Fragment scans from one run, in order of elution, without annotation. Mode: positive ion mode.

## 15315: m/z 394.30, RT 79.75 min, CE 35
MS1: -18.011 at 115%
123.9936   20
185.1650   11
251.1282   16
278.1792   28
304.9854   7
312.0117   9
323.6938   32
329.2439   27
338.2535   38
341.2869   100
345.1162   31
353.3521   22
365.2456   5
376.2897   29
377.1339   25
380.1469   72

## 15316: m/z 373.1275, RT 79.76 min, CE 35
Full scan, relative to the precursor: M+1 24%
312.1829   6
325.1921   4
343.1256   36
344.1939   19
358.1579   100
359.1375   69

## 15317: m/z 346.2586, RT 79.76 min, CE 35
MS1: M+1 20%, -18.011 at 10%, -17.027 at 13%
111.1161   8
113.1507   8
135.1065   7
175.1914   7
177.0363   12
213.1086   9
235.0609   13
249.2384   11
257.2974   21
275.3372   19
279.2153   11
293.2968   22
297.1683   42
310.0775   11
310.9328   40
314.8959   25
328.2720   100
329.2768   33

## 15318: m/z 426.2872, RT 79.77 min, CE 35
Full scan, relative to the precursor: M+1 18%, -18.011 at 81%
113.9892   4
131.0706   12
304.1839   6
311.0330   13
350.7156   9
356.3552   15
357.3906   40
368.1810   5
372.8274   6
377.3690   6
382.0792   14
389.7686   16
391.0796   11
397.8482   6
408.3427   100
411.2227   9
416.9465   14

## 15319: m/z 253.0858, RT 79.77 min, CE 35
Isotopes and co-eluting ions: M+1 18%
120.8840   14
140.9082   5
151.0632   57
155.0445   4
167.1670   9
182.9910   8
186.7948   12
188.9367   13
197.2180   13
199.2135   10
207.2142   18
211.2082   10
217.0576   34
225.0585   27
235.1936   100
238.1328   14

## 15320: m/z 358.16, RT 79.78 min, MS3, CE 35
312.1908   22
343.1748   100
344.1451   18

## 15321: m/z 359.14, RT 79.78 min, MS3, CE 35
313.1743   26
326.1982   6
344.1848   100

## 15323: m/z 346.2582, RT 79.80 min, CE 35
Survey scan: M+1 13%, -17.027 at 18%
190.9915   26
209.2599   8
217.2516   6
233.7298   7
235.1874   17
251.1549   8
269.2576   6
275.1549   12
279.3054   11
293.2113   21
296.8532   14
297.6970   6
310.0074   11
310.9824   25
315.0319   19
325.3239   5
328.2388   100
329.3283   12

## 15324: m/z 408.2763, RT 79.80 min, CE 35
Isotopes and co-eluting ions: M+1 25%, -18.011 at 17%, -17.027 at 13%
121.1529   15
197.0921   21
227.2108   12
241.2608   11
283.1495   61
296.7321   24
323.2035   90
336.0314   11
340.8462   14
390.3440   78
391.2628   100

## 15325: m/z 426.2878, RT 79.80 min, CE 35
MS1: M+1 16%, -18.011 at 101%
163.1739   6
263.1424   7
337.9946   6
357.2589   5
364.3460   6
372.9237   5
383.3000   5
389.4714   5
390.9297   24
395.2776   4
407.0625   7
408.2016   100

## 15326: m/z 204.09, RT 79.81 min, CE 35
83.9472   4
95.8697   10
113.9727   42
125.9323   51
138.0497   26
143.9969   100
144.9873   7
156.0079   18
161.9188   5
167.9555   76
186.0611   42

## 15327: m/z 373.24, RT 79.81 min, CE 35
312.1768   4
343.1234   33
344.1895   6
358.1499   100
359.1539   18

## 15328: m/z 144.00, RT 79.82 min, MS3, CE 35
125.9197   100

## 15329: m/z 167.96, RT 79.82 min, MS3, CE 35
107.9060   16
109.8282   77
126.0753   100
138.0498   26
150.0611   45

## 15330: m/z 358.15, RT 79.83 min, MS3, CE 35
312.1700   28
325.1171   5
329.2238   4
343.1721   100

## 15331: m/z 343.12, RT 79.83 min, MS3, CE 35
210.9538   8
271.1324   13
272.0639   6
282.0454   5
297.1791   25
299.1537   5
300.1133   41
313.1053   5
313.8395   7
315.1707   42
325.0268   46
328.1999   100
329.2125   7

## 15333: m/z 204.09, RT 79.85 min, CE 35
95.9167   13
113.9683   49
126.0319   44
127.0253   6
137.9340   23
143.9928   100
144.9953   10
150.0168   7
156.0581   15
161.9985   4
168.0214   90
186.0294   47

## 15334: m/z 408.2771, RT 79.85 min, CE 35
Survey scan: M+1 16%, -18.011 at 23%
215.2555   13
233.7554   32
247.1660   17
265.0764   20
299.1701   87
320.3824   40
323.3555   94
337.1614   21
341.2834   100
359.0737   7
364.0568   8
373.3964   16
390.0129   58
399.1982   66

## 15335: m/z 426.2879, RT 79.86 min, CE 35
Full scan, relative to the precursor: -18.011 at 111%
141.0790   11
143.0175   14
236.1579   13
254.9933   16
310.1221   10
315.0045   12
319.1171   13
322.3389   14
339.1541   17
343.3962   17
353.2118   15
372.4204   47
376.9998   33
383.0226   14
398.9818   19
407.8307   97
408.4901   100
409.2960   86

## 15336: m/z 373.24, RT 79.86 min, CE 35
312.1684   5
343.1866   25
358.1229   100
359.1850   18

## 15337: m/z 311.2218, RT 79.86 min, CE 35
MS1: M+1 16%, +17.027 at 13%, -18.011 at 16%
221.0105   4
275.1618   12
293.1681   100

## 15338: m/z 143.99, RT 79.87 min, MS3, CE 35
125.9885   100

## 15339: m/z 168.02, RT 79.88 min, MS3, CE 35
96.0419   6
97.9963   9
108.9877   14
110.0078   28
122.0574   12
126.0125   100
126.8983   16
138.1152   13
150.0076   57

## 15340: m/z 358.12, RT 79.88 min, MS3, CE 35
312.1331   24
343.1465   100

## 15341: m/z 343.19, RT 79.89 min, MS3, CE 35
211.0316   6
269.2074   6
271.1398   11
272.1651   5
297.1776   24
299.9138   42
300.7012   4
301.3433   5
315.2288   47
316.1928   5
325.1983   64
325.9988   9
328.1272   100
329.0791   14

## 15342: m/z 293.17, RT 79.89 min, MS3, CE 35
108.9348   5
111.0559   9
126.8097   8
133.0751   7
137.0927   8
165.0381   8
169.2699   10
183.0934   5
185.2128   7
191.4465   6
209.2595   6
217.2076   7
221.1885   12
235.3960   10
247.3182   10
249.1968   15
257.2111   17
275.2553   100

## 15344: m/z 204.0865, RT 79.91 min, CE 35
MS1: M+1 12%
113.9554   57
125.9657   51
127.0087   6
138.0032   28
143.9026   97
145.0312   7
150.0119   10
156.0675   20
161.9688   4
167.9044   100
186.0243   57

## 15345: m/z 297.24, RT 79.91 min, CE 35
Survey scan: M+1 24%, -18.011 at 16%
196.9751   5
237.1460   4
243.1857   9
251.1681   6
260.9567   6
279.2171   100

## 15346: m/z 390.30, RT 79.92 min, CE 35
323.2046   5
341.3001   100
354.7729   11
355.4366   5
358.9654   12
372.1369   4

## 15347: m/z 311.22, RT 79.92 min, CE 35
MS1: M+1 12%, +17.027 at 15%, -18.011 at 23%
181.1339   4
227.1017   5
253.2832   6
275.2101   22
293.1877   100

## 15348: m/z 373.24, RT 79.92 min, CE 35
312.3152   5
343.2389   28
355.1741   5
358.1023   100
359.2092   17

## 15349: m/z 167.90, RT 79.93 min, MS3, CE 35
98.0500   8
109.7688   39
125.9307   100
126.9888   10
137.9981   16
149.9430   43

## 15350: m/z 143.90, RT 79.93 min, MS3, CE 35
126.0417   100

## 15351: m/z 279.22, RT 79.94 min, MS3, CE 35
96.9307   6
106.7109   14
109.0389   7
112.9593   11
121.1716   10
122.9906   6
132.9963   7
135.1254   9
136.9593   7
173.0819   8
181.1013   6
183.0791   10
193.2546   7
221.1557   26
235.2484   8
237.3222   14
243.1172   16
261.1940   100

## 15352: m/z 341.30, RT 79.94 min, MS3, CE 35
323.3185   100

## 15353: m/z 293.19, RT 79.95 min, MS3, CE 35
82.6880   10
121.2456   5
129.0014   6
140.5483   11
151.1933   7
179.1377   15
183.1554   10
199.2550   6
201.1422   8
209.0445   12
215.1583   5
217.2215   7
235.2661   11
237.0317   7
247.3591   6
250.9016   12
265.1213   15
275.2561   100

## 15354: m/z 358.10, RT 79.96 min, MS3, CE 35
312.1127   24
343.1588   100

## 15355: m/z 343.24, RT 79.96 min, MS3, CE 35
270.9581   5
272.4719   8
297.0822   20
299.2043   5
300.2501   33
315.2189   29
325.2025   67
326.1299   10
328.1899   100
329.2703   35

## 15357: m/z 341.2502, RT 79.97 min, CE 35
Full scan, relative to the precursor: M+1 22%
323.3642   100

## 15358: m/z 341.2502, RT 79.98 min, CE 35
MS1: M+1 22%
325.2399   100

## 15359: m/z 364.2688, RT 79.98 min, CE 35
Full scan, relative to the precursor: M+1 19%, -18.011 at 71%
112.9250   11
120.9712   7
123.1195   18
163.0365   17
185.1464   10
203.0981   31
220.0645   9
259.3242   10
272.0585   13
305.1138   14
318.3814   12
322.1517   9
329.3181   6
333.2310   12
340.2761   10
345.2826   8
346.3333   100
347.0410   18

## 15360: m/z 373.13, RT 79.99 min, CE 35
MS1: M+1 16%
312.2593   7
343.1292   28
355.3904   4
358.1127   100
359.1229   7

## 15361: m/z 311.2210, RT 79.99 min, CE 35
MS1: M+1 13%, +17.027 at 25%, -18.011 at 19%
253.1830   5
275.2591   13
293.2138   100

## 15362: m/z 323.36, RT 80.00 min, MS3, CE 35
121.1301   34
135.1201   16
149.0569   15
168.8546   12
171.0766   23
195.2360   26
197.2592   12
213.0127   25
225.2264   30
245.1504   13
247.4203   12
249.0185   11
277.3548   13
281.2856   46
285.5062   20
287.0904   10
295.0943   10
305.2792   100

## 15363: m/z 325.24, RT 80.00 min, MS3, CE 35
94.9635   5
121.0365   5
142.9276   4
151.0190   4
155.1533   7
185.0246   10
201.1871   4
211.0350   8
225.1529   8
243.0572   4
247.2838   24
289.3159   7
307.3380   100

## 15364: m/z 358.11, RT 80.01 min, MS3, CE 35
312.1934   26
325.1953   16
343.1635   100

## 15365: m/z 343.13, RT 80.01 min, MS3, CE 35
172.9911   6
271.0616   16
272.3656   9
285.2482   11
297.1830   22
300.0648   26
315.1569   28
325.1628   56
328.1519   100
329.1757   7

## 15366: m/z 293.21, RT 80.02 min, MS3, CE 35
110.8601   8
139.1863   20
141.0551   14
153.0837   12
168.9930   26
183.0464   21
193.3154   22
195.0715   8
197.0659   35
209.0852   13
211.1704   7
216.9319   37
233.2822   29
235.2026   72
247.3043   13
251.2112   19
257.3558   7
275.3317   100

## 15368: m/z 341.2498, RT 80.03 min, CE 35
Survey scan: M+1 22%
247.2753   6
323.2664   100

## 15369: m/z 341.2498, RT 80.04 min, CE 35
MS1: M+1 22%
307.3266   5
325.2337   100

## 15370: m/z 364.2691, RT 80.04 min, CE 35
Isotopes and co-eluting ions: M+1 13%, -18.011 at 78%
112.8525   13
119.1242   14
122.9778   30
125.1139   20
133.1246   70
141.0824   20
179.1473   16
183.0108   18
224.1906   11
297.2021   15
302.1450   11
305.1465   43
310.3645   20
315.0290   29
328.3692   23
330.2394   13
346.2494   100
347.1010   94

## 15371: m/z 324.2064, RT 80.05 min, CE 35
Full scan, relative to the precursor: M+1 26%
212.0602   4
268.1346   100

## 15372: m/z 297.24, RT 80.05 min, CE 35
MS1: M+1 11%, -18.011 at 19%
196.9793   5
239.1241   7
243.0632   14
250.9529   4
261.1255   11
279.1750   100

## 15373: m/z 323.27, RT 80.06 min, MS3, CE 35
133.0844   8
135.1535   20
151.0323   14
157.0180   19
163.1736   8
166.8046   8
169.1272   13
181.0788   8
183.1109   23
197.1836   11
205.3218   22
209.3715   11
223.1081   13
239.0034   14
245.1714   24
247.2856   56
281.2957   14
305.3552   100

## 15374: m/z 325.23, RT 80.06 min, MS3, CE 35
130.8889   12
159.1340   11
176.5746   5
185.0142   13
223.2296   5
261.2700   5
307.2241   100

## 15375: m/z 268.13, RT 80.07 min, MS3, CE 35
212.1213   100
252.0624   6

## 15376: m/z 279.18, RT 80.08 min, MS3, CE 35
80.9257   26
95.0790   21
96.5482   18
107.0055   34
132.9425   17
136.8843   11
157.1403   19
161.3309   9
169.1155   17
183.0818   55
187.1661   30
203.2893   18
209.3714   23
221.1019   99
237.2331   66
243.2515   90
251.4274   10
261.1875   100

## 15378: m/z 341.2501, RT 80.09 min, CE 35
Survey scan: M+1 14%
323.2444   100

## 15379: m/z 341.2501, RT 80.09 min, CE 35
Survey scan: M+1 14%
307.3292   6
325.3215   100

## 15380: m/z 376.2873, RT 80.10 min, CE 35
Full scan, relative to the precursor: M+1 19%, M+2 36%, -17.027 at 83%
131.8698   9
155.1402   5
223.1271   6
227.0475   6
259.1089   5
265.2864   7
291.1561   7
307.9496   4
313.3269   15
326.9023   20
341.3293   54
344.4208   20
358.8693   100
359.7186   6

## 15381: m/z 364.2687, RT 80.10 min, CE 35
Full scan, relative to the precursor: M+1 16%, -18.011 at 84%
112.9235   7
122.9834   12
135.1314   24
163.0571   6
187.1747   7
195.9931   6
203.1852   18
209.1306   9
275.3321   8
278.9044   7
305.1759   15
307.1826   10
314.9891   23
318.2546   16
323.2955   18
329.3909   17
346.1629   100
347.0157   30

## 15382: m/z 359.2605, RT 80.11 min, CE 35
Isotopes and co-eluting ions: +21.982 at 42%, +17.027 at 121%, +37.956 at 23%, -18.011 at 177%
341.2547   100

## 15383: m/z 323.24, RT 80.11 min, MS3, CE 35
121.0478   10
135.1526   8
151.2166   6
163.0242   6
169.1267   12
170.9604   8
183.1543   8
196.9109   14
199.2238   6
209.0378   7
239.2133   7
245.1642   18
247.3677   29
265.2202   6
281.3357   16
287.1281   7
295.2716   10
305.2382   100

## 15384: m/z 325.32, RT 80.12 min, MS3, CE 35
169.0884   10
171.0986   4
172.9560   4
199.1920   5
225.2458   5
247.2656   33
307.2898   100

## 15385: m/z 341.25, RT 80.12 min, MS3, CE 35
135.1969   14
142.6009   9
233.4519   4
251.3711   21
295.1181   5
299.3188   8
314.4005   6
323.2548   100

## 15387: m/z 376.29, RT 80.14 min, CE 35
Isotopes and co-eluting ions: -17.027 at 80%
110.9894   12
169.0026   8
183.1426   9
191.1303   12
231.2748   22
235.2568   8
246.9283   17
276.8395   11
309.2190   16
313.3222   9
327.3318   50
332.3390   9
340.7374   21
341.3731   100
345.2534   8
358.1550   43
359.1007   76
366.8012   8

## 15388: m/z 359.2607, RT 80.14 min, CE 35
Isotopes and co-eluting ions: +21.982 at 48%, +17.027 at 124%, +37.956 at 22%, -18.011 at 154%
187.1001   4
251.1619   19
265.3102   6
341.2543   100

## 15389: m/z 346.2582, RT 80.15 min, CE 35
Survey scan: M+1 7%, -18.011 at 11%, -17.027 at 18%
192.8505   15
199.0685   25
205.2203   15
207.1796   25
209.1621   15
211.2164   12
235.1553   50
244.8276   37
256.0817   17
267.1832   21
279.2383   21
293.2413   44
297.2358   32
301.3369   16
315.2045   25
326.3688   11
328.2032   100
329.0969   51

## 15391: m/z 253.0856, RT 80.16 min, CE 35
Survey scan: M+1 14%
106.9872   7
126.9687   8
151.0189   55
161.0979   7
189.0459   6
191.1646   8
193.2328   15
194.2247   6
195.0671   19
197.1706   7
207.1357   15
211.1659   18
217.1131   58
225.1389   31
233.1221   4
235.0364   100
238.1972   16
239.1692   9

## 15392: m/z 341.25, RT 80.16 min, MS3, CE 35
133.3722   7
186.9718   7
201.0015   11
225.2393   8
251.4313   7
285.2702   8
297.9855   5
323.2448   100

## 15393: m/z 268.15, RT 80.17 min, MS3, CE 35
212.0635   100
252.1742   5

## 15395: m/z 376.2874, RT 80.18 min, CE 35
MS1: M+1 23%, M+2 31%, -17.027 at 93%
166.9600   4
207.1627   7
245.2628   4
245.9385   6
280.2912   6
298.6961   14
312.9081   12
327.3187   12
341.2574   100
345.3337   11
358.2893   47
359.2466   42

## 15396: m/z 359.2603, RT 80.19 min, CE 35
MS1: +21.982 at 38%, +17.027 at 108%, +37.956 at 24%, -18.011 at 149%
247.1929   4
251.1967   6
264.9868   7
323.2777   6
341.2110   100

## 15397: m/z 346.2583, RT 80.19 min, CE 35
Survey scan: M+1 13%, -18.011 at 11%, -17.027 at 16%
132.8987   4
153.0682   5
173.0533   5
175.0804   8
184.9324   6
196.9335   22
211.0587   5
217.0976   12
239.1251   6
256.1870   9
297.0223   5
301.2432   4
310.0544   22
310.9590   10
315.1979   10
327.2459   15
328.1696   100
328.9966   27

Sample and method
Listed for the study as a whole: food metagenome, blank sample
Instrument: LTQ-FT (Thermo Fisher Scientific)
Sample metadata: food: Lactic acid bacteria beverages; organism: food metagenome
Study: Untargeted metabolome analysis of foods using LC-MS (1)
